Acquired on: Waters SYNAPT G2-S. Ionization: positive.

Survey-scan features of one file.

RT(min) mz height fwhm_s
13.39 929.733 5.3e2 23
13.42 751.526 5.5e2 68
13.42 648.446 5.5e2 48
13.42 327.226 4.9e2 19
13.48 744.543 6.3e2 17
13.48 754.611 6.3e2 23
13.48 733.552 6.3e2 58
13.48 152.118 6.2e2 25
13.48 682.538 6.2e2 18
13.48 951.719 6.1e2 21
13.48 928.695 5.9e2 25
13.48 651.442 5.6e2 31
13.51 899.593 4.7e2 25
13.55 691.515 6.1e2 46
13.55 912.660 6.0e2 41
13.58 869.643 6.1e2 25
13.58 646.540 5.5e2 18
13.71 822.639 6.0e2 31
13.71 702.533 5.6e2 21
13.71 768.628 5.2e2 18
13.74 817.583 6.4e2 38
13.74 696.647 6.3e2 20
13.78 644.592 6.1e2 49
13.81 743.576 6.1e2 17
13.84 909.640 6.4e2 16
13.84 936.658 5.8e2 64
13.93 831.598 6.0e2 25
13.93 332.331 5.9e2 64
13.93 453.356 4.7e2 27
14.00 776.532 6.4e2 23
14.04 840.600 6.1e2 20
14.04 754.600 5.7e2 21
14.11 875.686 6.4e2 14
14.16 758.563 6.1e2 18
